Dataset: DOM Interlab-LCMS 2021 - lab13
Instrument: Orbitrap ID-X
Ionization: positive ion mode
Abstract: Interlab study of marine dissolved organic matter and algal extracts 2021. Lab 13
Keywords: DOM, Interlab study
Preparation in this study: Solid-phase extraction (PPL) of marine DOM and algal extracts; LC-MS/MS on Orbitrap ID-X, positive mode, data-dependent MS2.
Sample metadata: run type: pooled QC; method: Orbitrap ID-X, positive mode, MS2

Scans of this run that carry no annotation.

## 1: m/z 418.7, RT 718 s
strong (>30%): 111.2 129.2 173.5 201.3 401.6
medium (5-30%): 71.2 74.0 85.2 101.2 147.2 149.2 166.3 183.3 219.8 255.4 284.5 290.1 329.5 402.6
weak (<5%): 150.6 257.8 341.8

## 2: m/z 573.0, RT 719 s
strong (>30%): 89.1 133.2 177.3 556.0 573.0
medium (5-30%): 73.1 80.0 85.2 87.1 107.0 117.2 130.2 141.3 173.5 173.6 221.4 229.4 273.5 279.0 371.6 372.6 415.7 504.3 557.0
weak (<5%): 261.9 270.8 289.8 394.3

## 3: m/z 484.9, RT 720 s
strong (>30%): 89.1 133.2 327.5 467.8
medium (5-30%): 71.2 85.2 86.2 104.0 117.2 130.2 160.1 173.5 173.5 173.5 177.3 229.4 273.5 274.1 283.5 284.5 384.8 419.4 468.8 484.9

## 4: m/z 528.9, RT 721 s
strong (>30%): 89.1 133.2 511.9 512.9
medium (5-30%): 71.2 83.2 85.2 90.2 117.2 130.2 134.2 173.5 177.3 221.4 229.4 273.5 327.5 371.6 528.9
weak (<5%): 89.0 118.9 319.7 327.7 360.2

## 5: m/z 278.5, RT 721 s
strong (>30%): 219.3
medium (5-30%): 166.3 201.2 278.5
weak (<5%): 149.2 151.2

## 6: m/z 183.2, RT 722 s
strong (>30%): 119.1 142.1
medium (5-30%): 57.0 60.0 114.1 132.1 155.1 173.5 173.5 183.2 183.4
weak (<5%): 73.0 95.2 101.1 101.2 140.1 160.1 183.2

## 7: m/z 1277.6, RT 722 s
strong (>30%): 173.5 239.3 299.4 355.4
medium (5-30%): 167.2 190.3 201.2 225.3 240.3 285.3 288.8 295.4 300.4 322.4 356.4 359.4 414.0 415.4 416.4 419.4 429.5 430.5 503.6 504.6 549.2 613.9 682.4 963.6 1264.8
weak (<5%): 128.3 140.7 142.3 148.1 153.7 155.0 160.6

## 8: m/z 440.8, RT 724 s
strong (>30%): 89.1 133.2 423.8
medium (5-30%): 71.2 85.2 130.2 177.3 229.4 239.4 273.5 283.5 424.8 440.8
weak (<5%): 73.1 87.1 195.3 221.4 226.4 284.5 379.7

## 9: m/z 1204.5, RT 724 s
strong (>30%): 173.5 173.5
medium (5-30%): 111.0 163.6 166.8 190.1 219.0 225.3 239.3 240.3 241.1 241.3 281.0 299.4 300.4 301.4 302.4 335.0 355.4 356.4 357.4 359.4 391.1 447.3 463.4 509.7 676.8
weak (<5%): 128.5

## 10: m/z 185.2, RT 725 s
strong (>30%): 140.1 141.1 144.1 173.5
medium (5-30%): 117.1 118.1 121.1 142.1 181.2 185.2
weak (<5%): 56.6 75.3 93.2 94.1 117.8 157.7

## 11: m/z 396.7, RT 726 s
strong (>30%): 89.1 133.2 173.5 239.4 379.7
medium (5-30%): 71.2 85.2 130.2 151.2 177.3 195.3 229.4 273.5 380.7
weak (<5%): 73.1 90.2 101.2 117.2 277.1 379.7

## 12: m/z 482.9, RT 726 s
strong (>30%): 89.1 133.2 173.5 283.5
medium (5-30%): 177.3 284.5 465.8 482.9
weak (<5%): 73.9 73.9 109.4 130.2 166.9 186.9 193.0 216.3 239.4 248.5 249.2 339.7 343.8 417.6

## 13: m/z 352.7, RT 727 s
strong (>30%): 89.1 133.2 195.3 335.6
medium (5-30%): 71.2 85.2 107.2 130.2 151.2 173.5 173.5 177.3 311.5 312.6 336.6
weak (<5%): 64.7 69.9 92.0 94.0 108.1 119.0 149.9 324.9

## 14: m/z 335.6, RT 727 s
strong (>30%): 89.1 133.2 137.2 195.3
medium (5-30%): 71.2 85.2 94.9 102.6 107.2 127.3 149.0 151.2 173.5 180.2 210.4 278.2 295.3 307.6 319.6 335.6
weak (<5%): 207.2

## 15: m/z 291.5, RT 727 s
strong (>30%): 57.1 71.2 85.2 89.1 151.2
medium (5-30%): 107.2 130.2 133.2 173.5 251.3
weak (<5%): 83.2 125.1 232.3 291.5

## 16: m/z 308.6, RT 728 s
strong (>30%): 89.1 137.2 151.2 291.5
medium (5-30%): 59.1 71.2 85.2 107.2 133.2 138.2 173.5 292.5
weak (<5%): 66.9 73.1 74.0 83.2 107.9 130.2 229.4 282.3 291.8

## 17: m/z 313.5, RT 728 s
strong (>30%): 313.5
medium (5-30%): 173.5 313.7
weak (<5%): 84.3 90.2 91.3 97.0 127.4 131.9 133.8 166.6 194.5 241.0 260.9 292.4

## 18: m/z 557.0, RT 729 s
strong (>30%): 89.1 133.2 279.4
medium (5-30%): 173.5 173.6 227.4 228.4 327.5 371.6 372.6 540.0 557.0
weak (<5%): 73.3 101.0 147.2 177.3 180.3 207.5 283.5 328.5 355.9 371.3 471.6 552.5 557.1

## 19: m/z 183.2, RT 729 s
strong (>30%): 114.1 119.1 142.1
medium (5-30%): 57.0 60.0 73.0 101.1 101.2 129.1 132.1 142.1 155.1 183.4
weak (<5%): 58.1 67.3 81.0 88.5 91.0 95.2 98.1 105.7 108.8 122.7 141.1 160.1 165.3 173.5 183.2 183.4

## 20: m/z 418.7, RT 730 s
strong (>30%): 129.2 201.3 401.6
medium (5-30%): 71.2 85.2 101.2 111.2 147.2 149.2 173.5 173.6 183.3 202.3 255.4 311.5 329.5 402.6
weak (<5%): 189.1 190.0

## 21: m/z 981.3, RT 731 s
strong (>30%): 173.5
medium (5-30%): 145.7 149.2 167.2 173.5 173.5 190.3 225.3 239.3 299.4 300.4 355.4 356.4 357.4 359.4 360.4 415.4 429.5 430.5 431.5 453.4 490.6 504.6 973.7
weak (<5%): 102.8 107.0 125.0 125.4 129.0 139.5 142.6 161.7 162.0 208.4 209.6 250.7

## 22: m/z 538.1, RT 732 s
strong (>30%): 281.6 282.6 299.6
medium (5-30%): 173.5 173.5 283.6 300.6 538.1
weak (<5%): 73.8 82.3 92.4 93.2 96.9 139.7 147.2 161.8 279.8 501.9

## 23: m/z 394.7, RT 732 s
strong (>30%): 89.1 173.5 195.3
medium (5-30%): 86.3 133.2 323.6 349.6 394.7 394.7
weak (<5%): 65.1 66.9 85.2 92.5 107.5 116.7 183.4 196.3 227.4 322.8

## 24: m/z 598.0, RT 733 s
strong (>30%): 271.4 273.4
medium (5-30%): 173.5 241.3 259.4 260.4 272.4 274.4 428.7
weak (<5%): 173.5 180.3 423.6 429.7 440.7 598.0

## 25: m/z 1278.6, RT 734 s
strong (>30%): 173.5 239.3
medium (5-30%): 167.2 225.3 240.3 241.3 252.3 285.3 299.4 300.4 355.4 356.4 357.4 359.4 360.4 361.4 429.5 431.5 511.2 952.7 976.1 1137.4
weak (<5%): 122.4 132.3 174.2 176.7 179.4 181.3 185.6 192.4 221.3 246.5 273.1 301.4 398.6 505.1

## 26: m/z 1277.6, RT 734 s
strong (>30%): 167.2 173.5 173.5 225.3 239.3 299.4 355.4 356.4 359.4 429.5
medium (5-30%): 149.2 173.7 190.3 227.2 240.3 255.9 261.9 285.3 295.4 300.4 314.4 322.4 345.3 360.4 368.4 399.7 415.4 430.5 465.0 503.6 503.9 504.6 548.9 588.6 1061.6 1135.1

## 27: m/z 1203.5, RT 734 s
strong (>30%): 173.5 221.3 225.3 239.3 281.3 299.4 355.4 356.4 359.4 429.5 430.5
medium (5-30%): 149.2 167.2 173.5 173.5 173.6 173.6 209.2 221.7 226.3 285.3 295.4 298.6 300.4 341.4 345.3 360.4 375.2 399.9 415.4 419.4 503.6 583.6 859.8 863.4 1159.9

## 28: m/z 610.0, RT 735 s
strong (>30%): 273.4
medium (5-30%): 180.3 241.3 259.4 271.4 274.4 440.7
weak (<5%): 260.4 272.4 423.6 428.7 610.0

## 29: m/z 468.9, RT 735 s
strong (>30%): 89.1 133.2 283.5
medium (5-30%): 149.2 173.5 177.3 195.3 235.3 239.4 284.5 321.5 451.8 468.9
weak (<5%): 68.1 73.9 74.3 91.1 93.1 124.4 137.4 143.9 146.8 155.8 173.6 223.2 257.5 294.0 431.7 452.8

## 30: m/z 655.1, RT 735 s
strong (>30%): 273.4
medium (5-30%): 259.4 271.4 274.4 440.7 610.0
weak (<5%): 173.5 173.5 180.3 241.3 423.6 428.7 441.7 611.0

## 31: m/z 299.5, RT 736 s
strong (>30%): 299.5
medium (5-30%): 173.5 229.3 253.4 257.4 258.5 281.4
weak (<5%): 81.2 122.8 173.9 175.3 216.0 225.3 238.3 239.3 242.3 247.3 263.9 271.4 282.4 299.6

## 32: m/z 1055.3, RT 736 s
strong (>30%): 173.5 173.5 221.3 225.3 239.3 299.4 355.4 356.4 359.4
medium (5-30%): 114.2 149.2 167.2 173.5 173.6 190.3 240.3 240.8 271.2 281.3 285.3 295.4 300.4 322.4 345.3 360.4 369.5 415.4 416.4 419.4 429.5 430.5 442.7 503.6 610.9 649.6 1048.4

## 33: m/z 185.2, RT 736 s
strong (>30%): 140.1 141.1 144.1 173.5
medium (5-30%): 59.9 62.0 117.1 118.1 121.1 145.1 173.5 179.4
weak (<5%): 53.7 54.3 87.9 95.6 124.7 137.2 185.3

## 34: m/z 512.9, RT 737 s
strong (>30%): 89.1 133.2 327.5
medium (5-30%): 130.2 134.2 173.5 173.5 177.3 239.4 283.5 328.5 471.8 472.8 495.9 496.9 512.9
weak (<5%): 75.0 79.9 96.6 114.9 120.2 123.2 165.1 184.3 244.3 271.1 391.3

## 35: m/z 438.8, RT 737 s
strong (>30%): 89.1 133.2 239.4
medium (5-30%): 151.2 173.5 177.3 221.3 240.4 421.8
weak (<5%): 71.2 76.5 91.0 112.3 122.7 128.8 130.2 149.2 173.5 195.3 204.1 253.2 437.1

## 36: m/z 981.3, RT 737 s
strong (>30%): 173.5
medium (5-30%): 167.2 173.5 225.3 239.3 241.3 299.4 300.4 301.4 355.4 357.4 359.4 361.4 373.5 395.3 430.5 523.3 708.3
weak (<5%): 99.3 107.2 118.0 118.6 125.9 133.4 138.7 143.3 146.8 190.3 204.2 319.6 356.4 361.4 363.6 417.4 484.2 505.6

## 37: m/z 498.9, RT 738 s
strong (>30%): 89.1 133.2 283.5 327.5
medium (5-30%): 94.5 102.3 130.2 154.8 173.5 177.3 239.4 276.0 284.5 316.6 328.5 481.9 498.9
weak (<5%): 72.6 109.9 124.3 138.0

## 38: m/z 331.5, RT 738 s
strong (>30%): 331.5
medium (5-30%): 149.2 173.5 205.1 267.1
weak (<5%): 60.0 69.3 87.2 104.0 195.1 290.2 331.5 331.5 331.7

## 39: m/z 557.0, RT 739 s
strong (>30%): 279.4
medium (5-30%): 89.1 133.2 173.3 173.5 177.3 371.6 372.6 557.0
weak (<5%): 115.2 117.2 130.2 227.4 327.5 540.0 541.0 557.1

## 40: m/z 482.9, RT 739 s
strong (>30%): 89.1 133.2 283.5
medium (5-30%): 173.5 173.5 177.3 195.3 239.4 284.5
weak (<5%): 87.1 90.2 111.9 112.9 134.2 173.5 183.4 225.8 249.7 332.9 336.3 405.6 465.8 482.9
